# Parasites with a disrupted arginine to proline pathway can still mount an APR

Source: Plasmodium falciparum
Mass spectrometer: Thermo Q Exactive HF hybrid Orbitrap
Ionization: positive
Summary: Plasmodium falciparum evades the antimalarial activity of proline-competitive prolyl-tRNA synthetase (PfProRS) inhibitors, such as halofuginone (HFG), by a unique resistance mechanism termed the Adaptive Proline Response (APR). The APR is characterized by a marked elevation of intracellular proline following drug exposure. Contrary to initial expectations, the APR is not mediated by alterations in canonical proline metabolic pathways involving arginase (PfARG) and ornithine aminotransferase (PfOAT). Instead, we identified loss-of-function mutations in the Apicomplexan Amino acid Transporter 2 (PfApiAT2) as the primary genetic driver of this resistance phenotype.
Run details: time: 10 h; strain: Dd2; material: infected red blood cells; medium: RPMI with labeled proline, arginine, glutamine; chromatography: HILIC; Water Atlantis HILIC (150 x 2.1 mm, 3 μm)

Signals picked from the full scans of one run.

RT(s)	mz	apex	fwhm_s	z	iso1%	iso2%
234	123.055	3.5e6	2	-	-	-
234	141.000	4.3e5	3	-	-	-
235	250.987	1.5e6	6	-	-	-
235	163.133	6.3e5	23	-	-	-
235	118.065	6.2e5	29	-	-	-
236	673.694	4.1e5	20	2	98	-
236	151.096	4.0e5	2	-	-	-
236	141.000	5.1e5	4	-	-	-
237	100.075	3.5e6	2	-	-	-
237	125.090	1.4e6	3	-	-	-
237	114.091	3.0e6	7	-	-	-
237	632.170	9.9e5	8	1	40	8
237	685.173	6.9e5	7	1	40	-
238	196.169	3.2e6	3	1	14	-
238	187.225	1.4e6	2	-	-	-
240	102.128	4.0e5	1	-	-	-
241	250.987	1.5e6	6	-	-	-
241	692.227	6.9e5	6	1	44	12
241	745.231	5.6e5	5	1	38	29
241	187.225	1.5e6	3	-	-	-
241	125.090	1.3e6	1	-	-	-
242	151.096	2.1e6	5	-	-	-
242	195.087	8.2e5	8	-	-	-
242	196.169	3.1e6	6	-	-	-
242	100.075	3.1e6	4	-	-	-
242	265.003	7.2e5	55	-	-	-
242	194.154	3.8e5	7	-	-	-
243	141.000	4.5e5	2	-	-	-
245	194.067	1.0e6	8	-	-	-
246	158.027	1.5e6	9	-	-	-
246	125.090	1.2e6	1	-	-	-
247	100.075	2.8e6	1	-	-	-
247	199.189	5.5e5	1	1	8	-
247	123.055	4.4e5	4	-	-	-
248	196.169	3.0e6	4	-	-	-
249	187.225	1.9e6	2	-	-	-
249	139.050	1.1e6	1	-	-	-
249	100.075	3.0e6	5	-	-	-
249	194.067	1.0e6	3	1	9	-
249	195.087	7.3e5	6	-	-	-
249	177.043	4.8e5	23	-	-	-
249	158.027	1.2e6	4	-	-	-
250	250.987	1.4e6	5	-	-	-
251	151.096	1.1e6	2	-	-	-
252	121.040	2.6e6	2	-	-	-
252	100.076	2.9e6	1	-	-	-
252	121.040	2.9e6	2	-	-	-
253	158.027	1.6e6	3	-	-	-
253	194.067	6.3e5	2	-	-	-
253	187.225	2.2e6	4	-	-	-
254	664.196	5.0e5	4	1	39	-
254	130.159	4.7e5	12	-	-	-
254	187.225	2.3e6	3	-	-	-
255	121.040	2.9e6	6	1	7	-
256	100.075	2.8e6	1	-	-	-
256	158.027	1.3e6	1	-	-	-
256	141.000	5.5e5	8	-	-	-
256	163.133	6.4e5	3	-	-	-
257	187.225	2.6e6	2	-	-	-
257	618.154	1.9e6	7	1	37	7
257	671.158	8.7e5	6	1	38	29
257	196.169	3.0e6	12	-	-	-
257	654.131	1.3e6	7	1	41	29
257	158.027	1.6e6	4	-	-	-
257	125.090	1.2e6	7	-	-	-
258	163.133	5.6e5	1	-	-	-
258	717.163	6.6e5	5	1	36	-
258	195.123	1.1e6	2	-	-	-
258	664.160	1.1e6	5	1	41	8
259	100.076	2.8e6	2	-	-	-
259	163.133	5.7e5	1	-	-	-
259	700.136	4.0e5	5	1	37	-
259	114.091	4.2e5	2	-	-	-
259	250.987	1.2e6	2	-	-	-
260	195.123	1.7e6	1	-	-	-
260	158.027	1.5e6	1	-	-	-
260	187.225	3.1e6	2	-	-	-
261	163.133	6.5e5	4	-	-	-
261	177.043	5.5e5	11	-	-	-
261	114.091	4.5e5	3	-	-	-
261	158.027	1.9e6	3	-	-	-
261	118.065	7.1e5	6	-	-	-
262	250.987	1.2e6	32	-	-	-
262	141.000	6.3e5	5	-	-	-
262	216.085	1.0e6	8	-	-	-
263	130.159	1.1e6	2	-	-	-
263	158.027	1.8e6	2	-	-	-
263	141.000	6.1e5	1	-	-	-
264	650.180	3.5e6	3	1	39	7
264	196.169	2.8e6	2	-	-	-
264	703.183	1.6e6	3	1	42	31
265	100.075	2.9e6	2	-	-	-
265	136.061	5.0e5	3	-	-	-
265	195.122	2.7e6	7	-	-	-
265	163.133	5.7e5	3	-	-	-
265	648.165	4.2e5	6	1	39	-
266	141.000	7.5e5	3	-	-	-
266	118.065	8.5e5	5	-	-	-
266	158.027	2.1e6	2	-	-	-
266	196.169	3.0e6	2	-	-	-
267	177.043	5.4e5	2	-	-	-
267	100.075	2.9e6	1	-	-	-
267	314.091	2.6e6	8	1	14	5
268	158.027	2.2e6	1	-	-	-
268	141.000	7.9e5	3	-	-	-
268	100.075	3.0e6	2	-	-	-
268	196.169	2.9e6	2	-	-	-
268	130.159	1.5e6	6	-	-	-
269	158.027	2.3e6	2	-	-	-
269	216.085	1.2e6	8	-	-	-
269	118.065	1.0e6	3	-	-	-
269	163.133	6.1e5	4	-	-	-
270	196.169	2.8e6	2	-	-	-
270	100.075	3.1e6	3	-	-	-
271	158.027	2.0e6	2	-	-	-
271	216.085	1.2e6	1	-	-	-
271	195.122	8.6e5	2	-	-	-
273	130.159	2.0e6	4	-	-	-
274	158.027	2.4e6	3	-	-	-
274	141.000	9.1e5	2	-	-	-
275	196.169	3.1e6	10	-	-	-
275	141.000	8.3e5	1	-	-	-
276	100.075	3.0e6	3	-	-	-
276	130.159	2.4e6	2	-	-	-
277	158.027	2.8e6	2	-	-	-
277	118.065	1.2e6	8	-	-	-
277	141.000	1.0e6	3	-	-	-
277	100.075	3.1e6	6	-	-	-
278	163.133	6.2e5	3	-	-	-
278	202.216	8.6e5	3	-	-	-
279	158.027	2.7e6	1	-	-	-
279	216.085	1.5e6	11	-	-	-
279	118.065	1.2e6	9	-	-	-
279	130.159	2.6e6	2	-	-	-
281	550.628	5.2e5	3	1	43	10
281	130.050	4.4e5	14	-	-	-
281	141.000	9.1e5	1	-	-	-
281	195.087	6.6e5	12	-	-	-
281	158.027	2.8e6	3	-	-	-
281	625.517	6.1e5	3	1	47	-
281	139.050	3.7e6	4	-	-	-
282	196.169	2.8e6	2	-	-	-
282	141.000	9.9e5	2	-	-	-
283	158.027	2.8e6	2	-	-	-
283	216.085	1.6e6	2	-	-	-
283	599.502	1.5e6	5	1	46	-
284	125.091	5.8e5	2	-	-	-
284	605.539	4.5e5	3	-	-	-
284	135.066	4.0e5	11	-	-	-
284	202.216	1.0e6	2	-	-	-
285	196.169	2.7e6	3	-	-	-
285	339.288	4.6e5	6	-	-	-
285	225.098	7.5e5	9	1	4	-
285	202.216	1.5e6	2	-	-	-
286	289.292	3.6e6	8	-	-	-
286	575.502	2.2e6	4	1	44	-
286	186.216	7.7e5	5	-	-	-
286	617.178	7.3e5	1	-	-	-
286	573.486	6.3e5	4	-	-	-
286	577.518	2.7e6	4	1	38	9
286	313.273	1.8e6	7	1	19	-
286	141.000	1.0e6	2	-	-	-
287	326.377	4.5e5	3	1	30	-
287	196.169	2.8e6	3	-	-	-
288	202.216	1.5e6	3	-	-	-
289	118.065	1.2e6	5	-	-	-
289	360.361	9.8e5	2	1	27	-
289	298.346	6.2e5	2	1	27	-
289	100.075	2.7e6	4	-	-	-
289	141.000	1.0e6	5	1	8	6
289	158.027	2.9e6	7	-	-	-
290	202.216	1.8e6	2	-	-	-
290	256.299	6.9e5	3	1	19	-
290	187.227	5.0e5	6	-	-	-
290	289.292	3.7e6	3	-	-	-
291	186.216	1.1e6	5	-	-	-
291	331.303	4.5e5	12	-	-	-
291	316.284	4.1e5	10	-	-	-
291	358.330	6.5e5	10	1	25	-
291	286.273	5.1e5	11	1	24	-
292	187.219	5.5e5	3	-	-	-
292	187.144	5.3e5	13	-	-	-
293	202.216	2.7e6	3	1	12	-
293	330.299	2.1e6	11	-	-	-
293	163.133	6.3e5	15	-	-	-
293	177.043	6.0e5	14	-	-	-
293	158.027	3.1e6	3	1	7	-
293	216.085	1.4e6	4	-	-	-
294	300.289	2.6e6	3	1	17	-
294	272.294	8.4e5	11	-	-	-
294	187.219	8.2e5	2	-	-	-
294	346.309	5.2e5	3	-	-	-
294	196.169	2.7e6	3	-	-	-
294	202.217	1.2e6	2	-	-	-
294	100.075	3.0e6	2	-	-	-
294	186.225	2.0e6	2	-	-	-
294	164.056	8.4e5	2	1	12	-
294	214.092	8.0e5	1	-	-	-
295	244.263	2.5e6	7	1	16	-
295	239.148	1.1e6	9	1	12	-
295	304.284	7.7e5	10	-	-	-
295	290.296	5.2e5	10	-	-	-
295	144.982	1.0e6	14	-	-	-
296	100.075	2.7e6	2	-	-	-
296	198.128	1.5e6	1	1	12	-
296	164.056	1.2e6	4	-	-	-
296	168.065	7.2e5	3	1	9	-
296	158.027	2.7e6	4	-	-	-
296	216.085	1.4e6	13	-	-	-
297	168.065	6.2e5	4	1	11	-
297	196.169	2.6e6	7	1	14	-
297	141.000	7.6e5	1	-	-	-
297	100.075	2.7e6	6	-	-	-
298	150.055	4.0e5	7	-	-	-
298	187.144	5.5e5	4	-	-	-
298	138.049	5.0e5	1	-	-	-
298	141.000	8.9e5	2	-	-	-
299	144.982	1.4e6	2	-	-	-
299	146.980	7.2e5	2	-	-	-
299	163.133	4.8e5	2	-	-	-
299	187.225	1.5e6	2	-	-	-
300	141.000	7.9e5	2	-	-	-
300	138.043	6.1e5	2	-	-	-
301	118.065	9.1e5	5	-	-	-
301	163.133	5.3e5	2	-	-	-
301	100.076	2.4e6	1	-	-	-
301	187.144	4.6e5	2	-	-	-
301	141.000	7.8e5	4	-	-	-
302	138.043	9.3e5	2	1	7	-
302	177.043	6.5e5	2	-	-	-
302	102.128	4.8e5	10	-	-	-
302	165.113	7.9e5	4	-	-	-
302	108.081	3.9e5	4	-	-	-
303	138.043	1.2e6	2	-	-	-
303	177.043	6.7e5	3	-	-	-
303	187.225	8.7e5	5	-	-	-
303	122.097	5.4e5	2	-	-	-
303	158.027	2.5e6	2	-	-	-
304	130.159	6.4e5	2	-	-	-
304	138.049	2.6e6	1	-	-	-
304	165.113	8.9e5	4	-	-	-
304	143.118	7.0e5	3	-	-	-
305	179.040	6.5e5	20	-	-	-
305	130.159	5.8e5	4	-	-	-
305	102.128	4.9e5	4	-	-	-
306	715.062	9.6e5	24	-	-	-
306	499.056	7.8e5	24	-	-	-
306	709.071	4.9e5	23	-	-	-
306	285.046	6.6e5	28	-	-	-
306	497.059	6.4e5	22	-	-	-
306	501.053	5.3e5	29	-	-	-
306	287.043	4.1e5	28	-	-	-
306	100.075	2.3e6	2	-	-	-
306	141.000	6.7e5	4	-	-	-
306	102.128	4.4e5	1	-	-	-
307	177.043	7.6e5	5	-	-	-
307	179.040	7.5e5	4	-	-	-
307	122.097	7.3e5	7	1	9	-
308	143.118	9.5e5	6	1	8	-
308	165.113	9.4e5	3	1	10	-
308	442.059	4.3e5	23	-	-	-
308	158.027	1.7e6	5	-	-	-
310	141.000	7.2e5	2	-	-	-
310	118.065	7.0e5	3	-	-	-
310	177.043	7.0e5	1	-	-	-
310	338.049	2.0e6	19	-	-	-
310	336.052	1.0e6	23	-	-	-
310	711.068	1.0e6	24	-	-	-
310	448.050	7.8e5	27	-	-	-
310	342.043	7.0e5	18	-	-	-
310	717.059	5.3e5	24	-	-	-
310	393.049	4.6e5	24	-	-	-
311	340.046	1.6e6	25	-	-	-
311	713.065	1.3e6	25	-	-	-
311	446.053	1.2e6	28	-	-	-
311	444.056	1.1e6	25	-	-	-
311	391.052	5.3e5	24	-	-	-
311	283.049	4.0e5	19	-	-	-
311	165.113	9.6e5	3	-	-	-
311	720.553	5.5e5	3	1	44	10
312	718.537	7.1e5	3	1	41	-
312	692.521	1.5e6	3	1	37	9
312	623.502	1.3e6	3	1	40	-
312	690.505	5.4e5	3	1	41	-
312	625.517	3.2e6	3	1	47	-
312	100.075	2.2e6	4	-	-	-
312	651.533	9.0e5	3	1	53	-
312	797.530	4.3e5	3	1	48	-
313	794.589	1.2e6	4	1	47	13
313	173.021	7.8e5	1	-	-	-
313	653.550	6.3e5	4	1	49	-
313	98.984	5.4e5	2	-	-	-
313	786.526	4.5e5	3	1	49	-
313	790.557	3.7e6	3	1	46	-
313	775.546	2.8e6	3	1	49	-
313	627.534	2.1e6	3	1	48	-
313	165.113	8.0e5	3	-	-	-
313	337.273	6.6e5	3	1	20	-
313	493.292	4.6e5	3	1	26	-
313	573.487	3.2e6	3	1	34	-
313	749.530	2.8e6	3	1	41	12
313	764.541	2.5e6	3	1	43	-
313	339.288	2.4e6	3	1	21	3
313	788.541	2.0e6	3	1	39	-
313	591.534	2.0e6	3	1	41	10
313	549.487	1.8e6	3	1	44	7
313	773.531	1.7e6	3	1	40	-
313	597.487	1.7e6	3	1	35	-
313	589.518	1.6e6	3	1	42	-
313	747.516	1.2e6	3	1	37	-
313	771.514	1.2e6	3	1	47	-
313	493.388	7.9e5	3	1	31	7
313	777.563	7.3e5	3	1	51	20
313	762.525	6.4e5	3	1	43	-
313	261.036	6.1e5	2	1	11	-
313	313.273	5.1e5	3	1	19	-
313	769.498	5.0e5	2	1	33	-
313	449.148	4.7e5	3	1	16	-
313	629.550	4.7e5	4	1	52	-
313	587.502	4.4e5	3	1	49	-
314	563.502	1.1e6	3	1	43	10
314	467.372	5.6e5	3	1	32	-
315	216.085	9.2e5	4	-	-	-
315	198.185	3.3e6	1	-	-	-
315	268.103	1.5e6	5	1	11	-
316	186.221	1.8e6	4	-	-	-
316	118.065	8.8e5	3	-	-	-
316	100.075	3.0e6	4	-	-	-
316	283.174	5.2e5	6	-	-	-
317	300.201	6.4e5	6	1	14	-
317	158.027	2.0e6	4	-	-	-
317	216.085	1.1e6	3	-	-	-
317	250.987	1.1e6	3	-	-	-
318	196.169	3.0e6	4	-	-	-
318	158.027	2.3e6	2	-	-	-
318	98.984	1.5e6	4	-	-	-
319	186.221	1.4e6	3	-	-	-
321	158.027	2.2e6	2	-	-	-
321	250.987	1.4e6	3	-	-	-
321	616.175	7.9e5	24	-	-	-
321	279.093	1.1e6	88	1	20	-
322	269.976	4.2e5	10	-	-	-
322	80.948	3.8e5	15	-	-	-
322	216.085	1.3e6	6	-	-	-
324	100.075	3.6e6	8	-	-	-
324	158.027	2.2e6	3	-	-	-
324	250.987	1.6e6	3	-	-	-
325	100.076	3.3e6	1	-	-	-
325	137.046	2.6e6	3	-	-	-
325	527.402	4.8e5	3	2	55	-
325	118.065	9.7e5	15	-	-	-
325	141.000	8.5e5	22	-	-	-
326	163.133	7.3e5	30	-	-	-
326	100.075	3.4e6	3	-	-	-
326	158.027	2.3e6	3	-	-	-
326	216.085	1.4e6	3	-	-	-
327	250.987	2.0e6	3	-	-	-
327	74.096	6.1e5	16	-	-	-
328	265.003	5.4e5	16	-	-	-
329	250.987	2.2e6	4	-	-	-
329	172.133	8.8e5	20	-	-	-
329	284.098	1.6e6	5	1	13	-
329	152.056	1.5e6	3	-	-	-
330	158.027	2.4e6	3	1	7	-
330	100.075	3.4e6	3	-	-	-
330	216.085	1.3e6	3	-	-	-
330	186.221	6.7e5	1	-	-	-
331	152.056	1.4e6	2	-	-	-
331	195.087	6.3e5	23	-	-	-
331	296.045	4.2e5	6	-	-	-
331	158.027	2.4e6	5	-	-	-
331	74.096	5.9e5	7	-	-	-
332	186.221	6.8e5	3	-	-	-
332	118.065	9.4e5	4	-	-	-
332	152.056	2.7e6	2	1	10	-
332	549.415	4.3e5	3	2	68	-
333	100.075	3.3e6	2	-	-	-
333	776.557	3.0e6	3	1	51	-
333	774.540	1.0e6	3	1	50	-
333	163.133	7.0e5	15	-	-	-
333	194.154	3.9e5	25	-	-	-
333	100.075	3.2e6	2	-	-	-
333	197.173	5.0e5	26	-	-	-
333	216.085	1.3e6	1	-	-	-
334	780.588	3.3e6	3	1	46	13
334	778.572	3.1e6	3	1	47	-
334	186.221	5.0e5	5	-	-	-
335	750.541	3.7e6	4	1	47	-
335	216.085	1.2e6	2	-	-	-
335	174.038	8.0e5	1	-	-	-
335	100.075	3.2e6	3	-	-	-
335	748.525	1.7e6	3	1	46	-
335	172.133	6.7e5	2	-	-	-
335	196.169	3.5e6	18	-	-	-
335	199.188	6.7e5	23	1	7	-
336	118.065	8.9e5	3	-	-	-
336	724.526	3.7e6	3	1	45	10
336	790.536	1.0e6	4	1	49	-
336	344.227	8.3e5	6	1	20	-
336	792.552	1.8e6	4	1	48	-
